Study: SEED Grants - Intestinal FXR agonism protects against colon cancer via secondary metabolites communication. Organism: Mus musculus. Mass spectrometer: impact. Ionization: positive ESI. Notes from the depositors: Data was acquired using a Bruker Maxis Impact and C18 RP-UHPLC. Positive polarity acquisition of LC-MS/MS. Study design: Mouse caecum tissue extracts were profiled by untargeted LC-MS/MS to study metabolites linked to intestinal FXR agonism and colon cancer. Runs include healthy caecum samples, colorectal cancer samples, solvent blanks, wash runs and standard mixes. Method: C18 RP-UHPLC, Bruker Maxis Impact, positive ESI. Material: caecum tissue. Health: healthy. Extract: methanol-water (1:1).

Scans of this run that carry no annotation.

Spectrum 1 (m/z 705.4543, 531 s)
idx m/z abundance
1 209.114 100.0
2 263.126 74.4
3 210.118 14.4
4 264.129 14.2
5 703.526 3.0
6 265.139 2.8
7 367.316 2.6
8 347.209 2.5
9 366.233 2.3
10 293.144 2.2
11 135.080 2.2
12 195.098 2.1
13 198.185 2.0
14 295.206 2.0
15 365.226 1.9
16 395.246 1.9
17 407.204 1.9
18 111.106 1.9
19 197.112 1.7
20 167.055 1.7
21 145.101 1.6
22 563.349 1.6
23 705.452 1.6
24 295.163 1.6
25 181.125 1.6
26 341.152 1.6
27 499.824 1.6
28 377.209 1.6
29 162.905 1.5
30 211.119 1.5
31 702.484 1.5
32 281.058 1.4
33 299.259 1.4
34 542.505 1.4
35 576.075 1.4
36 153.089 1.4

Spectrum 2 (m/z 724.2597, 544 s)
idx m/z abundance
1 683.230 100.0
2 685.232 51.1
3 684.233 31.4
4 686.232 12.4
5 667.194 7.8
6 101.071 6.0
7 627.172 3.3
8 628.169 2.2
9 724.256 1.8
10 687.226 1.7
11 677.232 1.7
12 333.236 1.6
13 668.219 1.6
14 683.413 1.4
15 669.211 1.4
16 433.132 1.3
17 493.188 1.3
18 479.063 1.3
19 215.144 1.3
20 678.222 1.3
21 229.192 1.3
22 337.108 1.2
23 629.480 1.2
24 701.242 1.2
25 221.107 1.2
26 621.177 1.1
27 213.126 1.1
28 353.082 1.1
29 557.402 1.1
30 598.510 1.1
31 624.173 1.1
32 683.140 1.1
33 629.179 1.1
34 416.175 1.1
35 120.085 1.0
36 221.228 1.0

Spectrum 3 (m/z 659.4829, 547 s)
idx m/z abundance
1 659.484 100.0
2 657.468 39.8
3 365.233 10.4
4 349.244 6.6
5 147.952 6.0
6 225.107 5.8
7 217.152 5.0
8 642.940 4.9
9 639.446 4.8
10 351.126 4.7
11 423.706 4.7
12 95.086 4.6
13 249.147 4.6
14 146.917 4.4
15 574.596 4.4
16 176.983 4.4
17 538.900 4.4
18 151.143 4.3
19 443.981 4.2
20 255.160 4.1
21 611.460 4.1
22 655.947 4.1
23 490.213 4.0
24 347.218 4.0
25 115.075 3.9
26 150.096 3.9
27 384.745 3.9
28 213.169 3.9
29 225.140 3.9
30 297.289 3.9
31 227.196 3.8
32 519.041 3.8
33 232.068 3.8
34 513.456 3.8
35 346.252 3.7
36 590.433 3.7

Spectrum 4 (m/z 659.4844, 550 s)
idx m/z abundance
1 659.484 100.0
2 657.470 76.6
3 347.216 8.1
4 641.490 6.5
5 162.909 5.1
6 135.070 5.0
7 272.136 4.3
8 657.583 4.2
9 187.027 4.1
10 219.132 4.0
11 261.999 4.0
12 309.147 3.9
13 281.192 3.8
14 119.085 3.7
15 218.085 3.7
16 309.022 3.7
17 213.949 3.6
18 138.027 3.5
19 424.743 3.5
20 285.177 3.4

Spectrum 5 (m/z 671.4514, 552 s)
idx m/z abundance
1 671.448 100.0
2 653.448 4.4
3 361.200 3.4
4 485.320 2.7
5 571.357 2.7
6 187.026 2.3
7 121.031 2.1
8 241.201 2.0
9 262.063 2.0
10 306.247 2.0
11 310.273 2.0
12 669.484 2.0
13 331.927 1.9
14 363.205 1.8
15 154.086 1.8
16 126.082 1.8
17 256.867 1.7
18 93.069 1.7
19 277.137 1.7
20 343.207 1.7
21 303.172 1.7
22 125.057 1.5
23 181.077 1.5
24 615.860 1.5
25 245.219 1.5
26 238.187 1.5
27 572.358 1.5
28 309.235 1.5
29 443.729 1.5
30 260.207 1.4
31 357.234 1.4
32 409.945 1.4
33 331.234 1.4
34 583.349 1.4
35 345.828 1.4
36 441.322 1.4

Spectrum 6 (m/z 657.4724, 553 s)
idx m/z abundance
1 657.472 100.0
2 655.457 9.9
3 135.115 8.4
4 277.213 6.9
5 641.479 6.4
6 625.454 5.8
7 137.137 5.7
8 334.243 5.5
9 245.232 5.5
10 165.124 4.9
11 151.148 4.6
12 247.210 4.4
13 216.076 4.3
14 111.084 4.2
15 582.687 4.2
16 392.738 4.0
17 365.248 4.0
18 123.077 3.9
19 639.469 3.9
20 148.116 3.9
21 237.123 3.7
22 229.195 3.6
23 357.018 3.6
24 557.400 3.6
25 463.006 3.6
26 517.376 3.5
27 317.954 3.4
28 211.175 3.3
29 183.136 3.2
30 207.125 3.2
31 349.242 3.2
32 363.216 3.2
33 449.515 3.2
34 577.445 3.2
35 642.494 3.1

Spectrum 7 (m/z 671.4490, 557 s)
idx m/z abundance
1 671.450 100.0
2 361.203 6.3
3 333.235 4.7
4 653.455 2.7
5 95.085 2.3
6 653.434 2.1
7 379.207 2.1
8 362.201 2.1
9 111.068 1.8
10 141.087 1.7
11 231.207 1.6
12 284.818 1.6
13 140.122 1.5
14 363.206 1.5
15 154.119 1.4
16 317.219 1.4
17 215.062 1.4
18 111.114 1.4
19 245.215 1.3
20 379.235 1.3
21 126.094 1.3
22 373.035 1.3
23 91.056 1.2
24 293.210 1.2
25 403.212 1.2
26 249.223 1.2
27 469.329 1.2
28 556.373 1.2
29 253.906 1.2
30 309.246 1.2
31 172.144 1.2
32 275.119 1.2
33 165.126 1.1
34 400.744 1.1
35 180.144 1.1
36 263.132 1.1

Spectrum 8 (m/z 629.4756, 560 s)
idx m/z abundance
1 349.234 100.0
2 629.475 85.1
3 350.236 27.0
4 627.462 21.0
5 335.216 12.2
6 351.237 4.7
7 331.218 4.4
8 223.172 3.8
9 249.139 3.3
10 333.204 2.8
11 333.244 2.8
12 299.062 2.7
13 317.207 2.7
14 319.223 2.6
15 386.693 2.6
16 531.362 2.4
17 245.225 2.3
18 416.704 2.3
19 348.163 2.3
20 258.024 2.2
21 335.261 2.2
22 162.133 2.2
23 271.209 2.1
24 357.063 2.1
25 122.101 2.1
26 431.154 2.1
27 125.095 2.0
28 212.142 2.0
29 310.238 2.0
30 401.051 2.0
31 509.393 2.0
32 175.114 1.9
33 321.250 1.9
34 96.092 1.9
35 268.191 1.9
36 315.239 1.8

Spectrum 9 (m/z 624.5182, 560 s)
idx m/z abundance
1 622.029 100.0
2 540.006 12.4
3 477.991 6.2
4 558.018 4.4
5 277.215 4.1
6 393.970 3.4
7 475.997 2.4
8 455.987 2.1
9 415.974 1.8
10 413.974 1.5
11 331.955 1.5
12 278.220 1.4
13 541.008 1.4
14 351.959 1.4
15 289.940 1.2
16 478.983 1.2
17 203.128 1.1

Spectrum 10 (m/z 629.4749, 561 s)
idx m/z abundance
1 629.475 100.0
2 349.235 70.7
3 350.238 16.1
4 627.462 9.4
5 335.222 6.1
6 331.224 4.2
7 336.219 2.1
8 107.089 1.7
9 277.214 1.6
10 149.133 1.5
11 349.345 1.5
12 319.228 1.5
13 333.233 1.4
14 332.231 1.4
15 359.025 1.2
16 461.362 1.2
17 223.063 1.2
18 184.892 1.1
19 318.212 1.1
20 337.242 1.1
21 322.223 0.9
22 349.314 0.9
23 255.085 0.9
24 331.288 0.9
25 205.935 0.9
26 217.012 0.9
27 235.049 0.9
28 123.042 0.9
29 626.438 0.9
30 135.119 0.9
31 203.175 0.8
32 302.834 0.8
33 627.550 0.8
34 297.280 0.8
35 121.099 0.8
36 350.189 0.8

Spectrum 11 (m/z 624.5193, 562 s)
idx m/z abundance
1 622.029 100.0
2 540.004 12.0
3 277.216 7.6
4 477.989 5.7
5 558.016 3.3
6 475.994 2.2
7 455.987 2.2
8 203.128 2.0
9 393.973 2.0
10 541.005 2.0
11 309.241 1.7
12 278.221 1.7
13 413.976 1.6
14 478.987 1.5
15 415.973 1.2
16 263.237 1.2
17 331.953 1.2

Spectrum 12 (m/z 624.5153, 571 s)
idx m/z abundance
1 622.028 100.0
2 540.005 12.6
3 558.014 6.0
4 477.990 4.6
5 541.009 2.9
6 475.991 2.8
7 393.973 2.5
8 413.976 1.9
9 415.972 1.7
10 455.985 1.6
11 331.955 1.2
12 333.953 1.1
13 353.955 1.0

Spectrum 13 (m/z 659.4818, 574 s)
idx m/z abundance
1 659.484 100.0
2 657.466 79.2
3 265.140 12.4
4 261.145 12.4
5 349.236 10.5
6 262.150 6.4
7 331.220 5.4
8 218.199 5.0
9 209.121 4.7
10 133.106 4.5
11 189.123 4.1
12 294.253 4.1
13 363.220 3.9
14 523.423 3.9
15 648.710 3.8
16 228.083 3.7
17 244.016 3.7
18 536.738 3.7
19 259.203 3.6
20 155.109 3.5
21 290.160 3.4
22 293.256 3.4
23 455.391 3.4
24 137.136 3.3
25 245.081 3.3
26 325.247 3.3
27 319.255 3.2
28 391.340 3.2
29 197.077 3.1
30 324.934 3.1
31 200.088 3.1
32 212.137 3.1
33 267.077 3.1

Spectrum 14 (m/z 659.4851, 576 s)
idx m/z abundance
1 659.485 100.0
2 657.473 42.2
3 261.146 9.2
4 371.254 7.3
5 265.139 7.0
6 291.221 6.2
7 347.222 5.4
8 262.147 4.9
9 349.236 4.9
10 209.116 4.8
11 515.370 4.6
12 81.071 4.6
13 613.013 4.0
14 131.085 4.0
15 284.810 3.9
16 299.121 3.9
17 109.027 3.8
18 306.271 3.8
19 201.078 3.8
20 331.220 3.7
21 151.110 3.6
22 139.074 3.4
23 323.975 3.4
24 223.094 3.3
25 282.819 3.3
26 298.276 3.3
27 323.157 3.3
28 173.154 3.1
29 285.817 3.1
30 225.112 3.0
31 294.251 3.0
32 80.952 2.9
33 337.265 2.9
34 443.287 2.9
35 235.121 2.9
36 246.187 2.9

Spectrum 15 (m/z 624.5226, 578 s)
idx m/z abundance
1 622.029 100.0
2 540.006 14.2
3 558.017 5.9
4 477.991 5.4
5 475.996 4.5
6 455.990 2.8
7 393.973 2.8
8 413.975 2.4
9 289.941 1.9
10 415.974 1.9
11 331.953 1.8
12 541.007 1.7
13 351.959 1.2
14 277.215 1.2
15 411.980 1.0

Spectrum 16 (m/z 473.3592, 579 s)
idx m/z abundance
1 473.360 100.0
2 363.170 9.5
3 288.738 6.1
4 251.050 5.8
5 173.041 5.1
6 427.328 5.0
7 153.026 4.5
8 156.088 4.5
9 212.029 4.3
10 125.059 4.3
11 337.222 4.3
12 396.092 4.3
13 178.911 4.0
14 211.984 4.0
15 203.010 3.7
16 320.063 3.6

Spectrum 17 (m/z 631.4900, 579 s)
idx m/z abundance
1 631.486 100.0
2 629.476 93.3
3 349.233 54.8
4 335.219 34.7
5 350.235 10.8
6 331.225 9.7
7 336.217 7.4
8 351.234 5.1
9 279.233 5.0
10 337.232 3.9
11 266.258 3.7
12 629.415 3.7
13 128.006 3.5
14 181.084 3.0
15 184.897 2.9
16 269.223 2.8
17 213.077 2.7
18 227.982 2.7
19 97.102 2.6
20 180.879 2.6
21 263.199 2.6
22 190.905 2.5
23 209.118 2.4
24 197.124 2.4
25 360.969 2.3
26 164.922 2.2
27 434.920 2.2
28 203.127 2.2
29 133.103 2.1
30 180.072 2.1
31 337.164 2.1
32 98.074 2.0
33 105.063 2.0
34 173.124 2.0
35 224.083 2.0
36 265.140 2.0

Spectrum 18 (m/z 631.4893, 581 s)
idx m/z abundance
1 631.488 100.0
2 349.234 62.6
3 629.478 52.1
4 335.217 36.2
5 350.240 16.6
6 336.221 9.8
7 331.221 5.3
8 337.236 4.3
9 209.118 2.5
10 502.361 2.3
11 323.260 2.0
12 161.100 2.0
13 199.062 2.0
14 278.221 2.0
15 222.147 1.9
16 225.042 1.8
17 154.084 1.8
18 133.972 1.7
19 284.811 1.7
20 332.221 1.6
21 235.098 1.6
22 237.106 1.6
23 279.227 1.6
24 167.151 1.5
25 161.018 1.5
26 265.251 1.5
27 267.259 1.5
28 135.973 1.5
29 330.272 1.4
30 331.096 1.4
31 375.073 1.4
32 227.022 1.4
33 338.254 1.4
34 291.232 1.4
35 279.082 1.4
36 419.318 1.4

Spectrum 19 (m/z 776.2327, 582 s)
idx m/z abundance
1 355.069 100.0
2 299.062 64.3
3 359.028 49.7
4 371.101 34.7
5 356.068 32.8
6 223.063 29.2
7 285.010 26.3
8 429.088 25.5
9 281.052 19.7
10 360.032 17.7
11 225.045 17.6
12 357.069 17.1
13 373.086 14.8
14 341.018 14.4
15 300.063 13.2
16 430.094 13.0
17 167.059 10.2
18 149.044 10.0
19 372.103 9.2
20 239.094 8.8
21 297.088 8.4
22 224.065 7.8
23 431.092 7.7
24 286.012 7.6
25 415.034 7.5
26 503.109 7.4
27 301.065 7.3
28 445.126 7.2
29 287.006 7.1
30 303.023 6.8
31 361.027 6.0
32 632.492 5.5
33 417.028 5.5
34 169.051 5.4
35 168.057 5.2
36 358.068 4.9

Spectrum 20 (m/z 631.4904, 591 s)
idx m/z abundance
1 631.490 100.0
2 349.243 26.4
3 335.219 25.4
4 629.475 19.7
5 285.002 10.0
6 284.814 9.9
7 290.970 8.3
8 301.150 8.2
9 347.218 7.8
10 209.113 7.3
11 307.155 7.0
12 249.149 6.9
13 127.063 6.6
14 184.908 6.6
15 533.432 6.3
16 569.378 6.3
17 184.890 6.1
18 185.133 6.1
19 493.007 6.0
20 299.962 5.9
21 326.026 5.8
22 294.144 5.7
23 130.069 5.6
24 303.818 5.4
25 567.056 5.4

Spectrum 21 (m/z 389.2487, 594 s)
idx m/z abundance
1 389.248 100.0
2 387.241 15.2
3 387.273 11.2
4 133.101 8.4
5 119.037 7.4
6 221.102 6.6
7 297.158 6.4
8 301.131 6.3
9 226.911 6.2
10 146.910 6.0
11 257.136 5.9
12 300.054 5.8
13 341.203 5.7
14 194.105 5.6
15 256.200 5.6
16 123.074 5.2
17 149.022 5.1
18 227.960 5.0

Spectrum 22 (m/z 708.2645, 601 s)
idx m/z abundance
1 667.239 100.0
2 669.234 49.9
3 668.237 43.5
4 651.213 13.5
5 685.248 11.5
6 670.229 10.9
7 687.255 9.1
8 708.258 8.7
9 671.213 6.9
10 435.122 4.2
11 652.201 3.7
12 333.070 3.5
13 434.124 3.0
14 668.751 3.0
15 653.211 2.9
16 433.120 2.7
17 669.736 2.4
18 91.055 2.3
19 654.222 2.2
20 667.739 2.0
21 315.020 1.8
22 186.991 1.7
23 477.168 1.7
24 181.132 1.6
25 611.170 1.6
26 522.378 1.5
27 622.284 1.5
28 123.113 1.5
29 384.080 1.5
30 176.068 1.5
31 685.183 1.4
32 279.087 1.4
33 590.403 1.4
34 147.997 1.3
35 538.216 1.3
36 621.314 1.3

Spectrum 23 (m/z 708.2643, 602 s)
idx m/z abundance
1 667.235 100.0
2 669.232 52.6
3 668.237 48.3
4 670.235 21.4
5 651.208 15.4
6 685.245 14.0
7 671.221 6.5
8 668.730 5.6
9 652.205 5.6
10 708.266 5.4
11 433.118 5.4
12 653.198 5.2
13 687.240 3.9
14 317.045 3.7
15 686.249 3.2
16 667.719 2.7
17 315.055 2.6
18 279.118 2.6
19 589.287 2.5
20 611.178 2.4
21 595.133 2.4
22 383.086 2.3
23 335.060 2.3
24 669.745 1.9
25 333.074 1.9
26 667.177 1.8
27 688.250 1.8
28 299.028 1.7
29 263.949 1.6
30 254.831 1.6
31 300.797 1.6
32 107.972 1.5
33 329.045 1.5
34 299.952 1.5
35 417.117 1.5
36 257.918 1.5

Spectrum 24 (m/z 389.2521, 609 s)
idx m/z abundance
1 389.251 100.0
2 387.260 19.1
3 387.236 16.9
4 184.889 13.4
5 123.086 7.7
6 201.142 7.6
7 194.060 7.0
8 215.123 6.8
9 361.060 6.7
10 160.113 6.4
11 159.007 5.8
12 175.111 5.7
13 371.308 5.5
14 219.069 5.4

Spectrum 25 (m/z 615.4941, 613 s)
idx m/z abundance
1 615.494 100.0
2 319.225 13.0
3 613.484 9.7
4 176.065 8.6
5 321.240 8.5
6 175.039 8.4
7 332.225 8.0
8 150.062 7.6
9 275.091 6.5
10 191.045 6.4
11 612.463 6.3
12 447.292 6.2
13 158.971 6.0
14 410.877 5.4
15 449.032 5.1
16 507.084 4.9
17 323.285 4.7
18 559.277 4.7
19 428.972 4.6
20 459.010 4.6
21 195.069 4.5
22 181.055 4.3

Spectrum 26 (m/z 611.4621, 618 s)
idx m/z abundance
1 611.464 100.0
2 331.224 72.6
3 332.217 9.6
4 609.353 8.1
5 307.263 7.1
6 284.812 4.6
7 333.230 4.6
8 124.123 3.2
9 95.090 3.2
10 161.135 3.1
11 317.211 2.8
12 93.073 2.7
13 174.046 2.6
14 210.110 2.6
15 261.993 2.6
16 216.927 2.6
17 417.274 2.6
18 609.429 2.5
19 153.092 2.5
20 138.906 2.5
21 164.922 2.5
22 277.213 2.5
23 117.989 2.4
24 140.902 2.4
25 323.211 2.4
26 279.109 2.4
27 184.888 2.3
28 219.078 2.3
29 237.002 2.2
30 143.082 2.2
31 398.294 2.2
32 179.149 2.2
33 262.081 2.2
34 321.232 2.2
35 245.221 2.1
36 283.129 2.1

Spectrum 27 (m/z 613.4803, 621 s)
idx m/z abundance
1 613.478 100.0
2 333.241 66.0
3 611.473 52.6
4 317.206 46.2
5 331.225 38.9
6 334.240 16.9
7 332.225 11.1
8 279.228 9.1
9 259.925 8.8
10 319.223 8.0
11 321.233 7.8
12 209.110 6.8
13 339.148 5.9
14 327.101 5.8
15 82.941 5.7
16 190.123 5.7
17 164.923 5.6
18 303.221 5.6
19 335.251 5.6
20 339.286 5.4
21 353.110 5.4
22 269.228 5.3
23 416.969 5.1
24 557.394 5.0
25 177.053 5.0
26 212.044 5.0
27 280.233 4.7
28 241.992 4.7
29 159.972 4.6
30 318.208 4.5
31 557.456 4.3

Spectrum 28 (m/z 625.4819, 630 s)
idx m/z abundance
1 622.027 100.0
2 623.031 45.7
3 540.009 15.5
4 541.014 10.6
5 477.982 7.2
6 625.482 7.0
7 349.962 5.8
8 393.971 5.4
9 455.985 5.0
10 475.996 4.8
11 331.951 4.6
12 478.998 4.3
13 558.018 4.2
14 559.016 4.2
15 456.023 3.9
16 250.918 3.3
17 355.072 3.1
18 82.945 3.0
19 254.936 2.9
20 413.982 2.8
21 245.938 2.8
22 142.970 2.6
23 519.995 2.5
24 288.934 2.5
25 232.073 2.4
26 415.037 2.3
27 479.987 2.3
28 352.803 2.3
29 476.994 2.2
30 277.029 2.2
31 359.045 2.2
32 319.079 2.1
33 351.955 2.1
34 182.002 2.1
35 186.995 2.1
36 396.862 2.0

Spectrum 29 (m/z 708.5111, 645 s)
idx m/z abundance
1 551.325 100.0
2 495.266 89.6
3 607.388 86.9
4 663.450 83.6
5 608.392 39.7
6 552.330 36.2
7 664.455 33.8
8 496.268 26.6
9 439.211 20.3
10 497.269 12.4
11 609.399 12.2
12 665.451 9.3
13 184.893 5.5
14 553.325 5.3
15 440.208 4.4
16 140.066 3.4
17 339.015 3.3
18 224.060 3.2
19 307.110 2.8
20 263.884 2.8
21 216.947 2.8
22 170.035 2.7
23 213.107 2.4
24 512.992 2.4
25 323.060 2.3
26 493.122 2.3
27 363.171 2.3
28 476.939 2.2
29 132.986 2.2
30 426.076 2.2

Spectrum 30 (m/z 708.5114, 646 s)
idx m/z abundance
1 495.267 100.0
2 607.390 99.6
3 551.330 97.5
4 663.455 56.0
5 608.397 34.5
6 552.331 33.8
7 664.460 25.1
8 496.269 25.0
9 439.202 21.7
10 609.398 9.2
11 665.463 7.8
12 497.277 6.5
13 553.337 5.6
14 383.136 3.8
15 708.507 3.0
16 140.068 2.6
17 440.198 2.5
18 664.681 2.4
19 254.827 2.1
20 706.483 2.0
21 666.457 2.0
22 215.123 1.6
23 309.187 1.5
24 384.149 1.5
25 385.312 1.5
26 495.426 1.5
27 360.016 1.5
28 286.986 1.4
29 552.413 1.4
30 663.551 1.4
31 189.049 1.4
32 263.123 1.4
33 464.817 1.4
34 162.049 1.3
35 233.075 1.3
36 552.238 1.3

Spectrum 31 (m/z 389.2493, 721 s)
idx m/z abundance
1 389.251 100.0
2 125.072 7.5
3 387.265 7.3
4 108.983 6.9
5 267.171 6.9
6 123.118 6.6
7 146.097 6.5
8 226.071 6.4
9 387.230 6.3
10 175.082 6.2
11 308.080 6.1
12 340.924 6.0
13 223.022 5.7
14 284.824 5.7
15 186.985 5.5
16 185.001 5.4
17 222.971 5.2
18 259.085 5.1
19 323.151 5.1

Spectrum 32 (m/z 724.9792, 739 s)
idx m/z abundance
1 701.963 100.0
2 703.960 35.9
3 683.953 21.1
4 711.958 15.2
5 702.964 12.3
6 681.959 10.6
7 685.947 8.5
8 602.018 8.1
9 582.017 7.6
10 704.964 6.1
11 724.977 5.2
12 685.996 5.2
13 713.955 4.4
14 637.947 3.7
15 712.956 3.1
16 665.939 2.9
17 562.010 2.8
18 682.962 2.4
19 663.940 2.2
20 557.907 2.0
21 702.057 2.0
22 661.949 1.9
23 622.027 1.9
24 473.911 1.9
25 638.955 1.9
26 603.021 1.8
27 684.952 1.7
28 639.939 1.6
29 561.015 1.5
30 555.924 1.4
31 145.094 1.4
32 615.745 1.4
33 617.929 1.4
34 371.164 1.3
35 626.747 1.3
36 619.917 1.3

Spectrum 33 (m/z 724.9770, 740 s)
idx m/z abundance
1 701.959 100.0
2 703.960 42.9
3 683.952 21.0
4 702.964 15.7
5 711.957 12.7
6 681.956 11.0
7 685.953 10.2
8 602.027 7.4
9 582.013 7.3
10 713.951 7.0
11 704.961 4.8
12 637.956 3.2
13 562.001 3.0
14 663.937 3.0
15 712.941 2.8
16 684.966 2.7
17 661.940 2.5
18 560.993 2.5
19 724.967 2.4
20 622.028 2.3
21 696.960 2.2
22 583.025 2.0
23 719.781 1.9
24 329.872 1.8
25 617.947 1.8
26 604.032 1.8
27 84.961 1.8
28 581.923 1.7
29 548.247 1.7
30 214.923 1.7
31 187.071 1.6
32 211.105 1.6
33 588.172 1.6
34 667.047 1.5
35 362.931 1.5
36 397.375 1.5

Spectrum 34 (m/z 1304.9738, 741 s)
idx m/z abundance
1 701.960 100.0
2 703.963 33.8
3 683.952 19.7
4 1304.972 13.0
5 702.963 13.0
6 711.958 10.7
7 685.951 7.8
8 713.954 5.1
9 704.960 4.7
10 622.044 1.8
11 684.954 1.8
12 724.985 1.7
13 602.024 1.6
14 712.948 1.6
15 686.930 1.5
16 248.903 1.4
17 685.011 1.4
18 582.016 1.3
19 138.054 1.3
20 266.917 1.2
21 1111.003 1.2
22 702.116 1.2
23 684.134 1.1
24 1091.059 1.1
25 678.055 1.1
26 251.098 1.1
27 264.871 1.1
28 912.363 1.1
29 204.086 1.0
30 1041.980 1.0

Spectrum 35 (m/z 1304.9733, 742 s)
idx m/z abundance
1 701.962 100.0
2 703.961 50.3
3 1304.970 29.2
4 683.950 17.2
5 702.967 16.8
6 711.960 14.6
7 685.948 7.9
8 713.958 6.4
9 704.963 5.9
10 684.954 4.7
11 1184.076 2.8
12 712.960 2.7
13 602.024 2.6
14 352.866 2.6
15 682.956 2.3
16 686.952 2.1
17 306.899 2.1
18 1262.927 1.9
19 138.061 1.9
20 597.297 1.7
21 1089.324 1.7
22 686.014 1.7
23 622.106 1.6
24 1192.226 1.6
25 152.065 1.6
26 213.159 1.6
27 681.968 1.6
28 265.873 1.6
29 1287.503 1.6
30 277.903 1.5
31 278.900 1.5
32 445.230 1.5
33 637.947 1.5
34 1067.446 1.5
35 892.307 1.5
36 919.792 1.5
